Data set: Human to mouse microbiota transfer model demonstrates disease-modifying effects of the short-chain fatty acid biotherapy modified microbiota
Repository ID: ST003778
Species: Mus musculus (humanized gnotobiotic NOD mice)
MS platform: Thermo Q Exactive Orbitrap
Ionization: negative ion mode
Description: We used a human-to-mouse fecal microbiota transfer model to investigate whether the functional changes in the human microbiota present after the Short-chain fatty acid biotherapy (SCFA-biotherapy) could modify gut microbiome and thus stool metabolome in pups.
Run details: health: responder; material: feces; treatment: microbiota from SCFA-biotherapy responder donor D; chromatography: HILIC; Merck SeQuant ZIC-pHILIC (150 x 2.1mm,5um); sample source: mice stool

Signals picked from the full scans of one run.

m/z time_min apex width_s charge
179.0560 9.77 2.9e5 19 -
154.0510 9.78 1.7e6 17 -
533.2577 9.78 4.1e5 19 -
291.1083 9.78 3.9e5 42 -
254.1032 9.78 3.5e5 28 -
352.1510 9.80 5.3e5 15 -
487.3052 9.80 4.1e5 101 -
431.0969 9.80 3.2e5 12 -
272.1138 9.80 3.1e5 21 -
333.1300 9.80 2.6e5 8 -
258.0517 9.81 9.4e5 15 -
324.0230 9.81 4.4e5 14 -
256.0822 9.81 4.3e5 48 -
193.0175 9.81 4.2e5 25 -
428.2873 9.81 4.1e5 33 -
447.1733 9.81 3.5e5 10 -
220.0824 9.83 2.0e6 22 1
235.0824 9.83 1.1e6 48 -
216.0337 9.83 3.4e5 16 -
373.1721 9.83 3.0e5 20 -
220.0648 9.84 5.0e5 27 -
164.0833 9.84 4.8e5 5 -
371.1569 9.84 4.1e5 11 -
375.1196 9.84 3.8e5 15 -
282.0288 9.84 3.5e5 12 -
284.0541 9.84 3.5e5 20 -
505.7440 9.86 3.4e5 16 -
306.0577 9.87 1.8e6 12 -
279.0389 9.87 1.3e6 12 -
327.0440 9.87 7.6e5 13 -
232.0284 9.87 5.4e5 25 -
355.1984 9.87 4.3e5 41 -
281.0357 9.87 4.2e5 14 -
305.0365 9.87 3.9e5 15 -
321.0825 9.87 3.7e5 15 -
186.9708 9.87 3.3e5 10 -
205.0353 9.87 3.1e5 25 -
207.0875 9.87 3.0e5 22 -
194.0459 9.87 2.9e5 15 -
314.1008 9.87 2.8e5 15 -
200.0564 9.89 1.4e6 26 -
305.0884 9.89 1.1e6 39 -
204.0646 9.89 7.8e5 14 -
145.9917 9.89 7.5e5 13 -
408.1407 9.89 6.7e5 7 -
116.0353 9.89 6.5e5 54 -
514.3256 9.89 6.3e5 87 -
349.1141 9.89 5.8e5 15 -
301.0356 9.89 4.6e5 18 -
369.1121 9.89 3.9e5 12 -
246.0450 9.89 3.7e5 29 -
836.3737 9.89 3.6e5 22 -
348.0899 9.89 3.6e5 35 -
273.1341 9.89 3.0e5 55 -
147.0450 9.90 1.9e6 13 -
265.0443 9.90 1.5e6 15 -
303.1573 9.90 8.9e5 14 -
261.1343 9.90 6.6e5 18 -
472.2408 9.90 4.6e5 47 -
440.7252 9.90 3.6e5 15 -
362.1392 9.90 3.0e5 39 -
237.0615 9.90 2.8e5 22 -
327.0720 9.92 1.5e6 15 -
227.0672 9.92 7.9e5 23 -
125.8998 9.92 6.4e5 139 -
248.0542 9.92 4.2e5 14 -
286.1410 9.92 4.1e5 12 -
225.0514 9.92 4.0e5 16 -
181.0175 9.92 4.0e5 15 -
131.0349 9.92 3.3e5 63 -
198.0408 9.92 3.2e5 20 -
275.0755 9.93 5.0e5 49 -
442.1616 9.93 4.4e5 20 -
249.0073 9.93 3.5e5 9 -
174.0988 9.95 2.3e6 15 -
272.0773 9.95 1.3e6 65 -
451.0661 9.95 1.2e6 17 -
259.1185 9.95 1.2e6 17 -
167.0348 9.95 7.7e5 15 -
361.1137 9.95 6.9e5 22 -
493.0982 9.95 4.5e5 25 -
229.0830 9.95 4.3e5 56 -
153.0192 9.95 4.2e5 12 -
569.1112 9.95 3.3e5 15 -
146.0458 9.96 1.1e6 27 -
275.1018 9.96 6.3e5 13 -
203.5849 9.96 2.9e5 27 -
243.0510 9.96 2.9e5 15 -
211.0721 9.96 2.7e5 18 -
165.0227 9.98 2.2e6 33 -
230.1144 9.98 1.6e6 59 -
184.0726 9.98 6.1e5 17 -
240.0542 9.98 3.9e5 15 -
453.1014 9.98 3.6e5 18 -
300.1208 9.98 2.7e5 20 -
248.1138 9.99 1.5e6 19 -
193.0506 9.99 1.3e6 18 2
408.1773 9.99 9.5e5 37 1
122.0660 9.99 8.5e5 12 -
212.0563 9.99 8.2e5 18 -
173.0818 9.99 8.1e5 35 -
659.3328 9.99 5.2e5 16 -
215.1037 9.99 4.1e5 51 -
835.8726 9.99 3.9e5 21 -
231.1348 9.99 3.5e5 16 -
432.2110 9.99 2.7e5 56 -
451.1935 10.01 1.0e6 15 -
530.1286 10.01 5.0e5 15 -
123.0451 10.01 5.0e5 15 -
399.1882 10.01 4.9e5 18 -
311.1098 10.01 3.1e5 22 -
345.1303 10.01 3.0e5 17 -
164.5798 10.01 3.0e5 17 -
387.1082 10.02 2.7e6 17 -
158.0458 10.02 5.4e5 34 -
268.9713 10.02 2.9e5 12 -
206.9706 10.02 2.7e5 9 -
265.1192 10.04 7.9e5 14 -
323.0777 10.04 5.6e5 25 -
421.2450 10.04 4.3e5 18 -
347.1251 10.04 3.5e5 15 -
255.0986 10.04 2.7e5 22 -
245.0776 10.04 2.6e5 15 -
201.1132 10.05 2.7e6 16 -
358.1737 10.05 8.2e5 33 -
100.0529 10.05 6.2e5 15 -
241.0717 10.05 6.0e5 27 -
456.1189 10.05 5.2e5 6 -
483.2357 10.05 4.4e5 22 -
291.0725 10.05 3.0e5 13 -
243.0983 10.05 2.8e5 10 -
357.2506 10.07 1.9e6 20 1
228.9787 10.07 1.6e6 15 -
173.5398 10.07 1.2e6 17 -
388.1134 10.07 7.6e5 23 -
198.0773 10.07 6.8e5 16 -
144.0124 10.07 2.9e5 22 -
144.0665 10.07 2.8e5 27 -
495.1190 10.08 1.2e6 22 1
175.0612 10.08 5.6e5 68 -
180.0666 10.08 4.5e5 22 -
206.9811 10.08 4.5e5 10 -
331.1039 10.08 3.7e5 23 -
343.1508 10.08 3.7e5 43 -
223.0393 10.08 3.3e5 18 -
369.1415 10.08 2.9e5 65 -
508.1651 10.08 2.6e5 22 -
174.0407 10.10 8.7e5 18 -
258.0982 10.10 7.3e5 32 -
201.0516 10.10 6.9e5 16 -
207.0172 10.10 5.0e5 9 -
456.1767 10.10 3.9e5 21 -
172.5773 10.10 3.6e5 14 -
244.0826 10.11 1.6e6 56 -
410.0758 10.11 6.3e5 14 -
248.0968 10.13 4.5e5 33 -
202.0353 10.13 3.7e5 11 -
113.0356 10.13 3.2e5 16 -
390.1301 10.13 2.8e5 13 -
484.2394 10.13 2.7e5 22 -
327.1317 10.15 2.2e6 16 1
198.0883 10.15 4.1e5 41 -
406.1819 10.15 3.9e5 45 -
149.0717 10.15 3.6e5 31 -
228.0688 10.15 3.1e5 18 -
205.0643 10.16 1.4e6 20 -
332.0774 10.16 1.1e6 19 1
378.1303 10.18 8.1e5 17 -
360.0905 10.18 2.6e5 10 -
157.0130 10.19 1.6e6 13 -
559.2721 10.19 3.4e5 18 -
409.1749 10.19 2.9e5 7 -
197.0054 10.19 2.6e5 11 -
181.0505 10.21 1.2e6 16 -
202.0404 10.21 1.2e6 6 -
305.1173 10.21 5.2e5 11 -
157.0618 10.21 3.6e5 36 -
403.2121 10.21 2.6e5 14 -
110.0359 10.22 2.2e6 15 -
398.5764 10.22 1.1e6 23 -
248.0653 10.22 9.6e5 14 -
237.0879 10.22 5.4e5 26 -
317.1239 10.22 4.6e5 18 -
292.0824 10.22 4.5e5 36 -
273.0379 10.24 4.3e5 18 -
272.1257 10.24 3.7e5 16 -
224.0925 10.24 3.5e5 28 -
628.3666 10.24 3.3e5 12 -
539.1398 10.25 9.1e5 13 -
230.0669 10.25 8.2e5 34 -
797.1557 10.25 8.1e5 20 1
245.1142 10.25 3.6e5 16 -
141.0193 10.25 3.4e5 22 -
310.0653 10.25 3.3e5 15 -
365.1541 10.25 3.2e5 15 -
159.0661 10.25 3.1e5 29 -
267.0506 10.25 3.1e5 16 -
310.0934 10.25 3.0e5 18 -
398.0747 10.27 2.1e6 22 -
249.0615 10.27 1.6e6 17 -
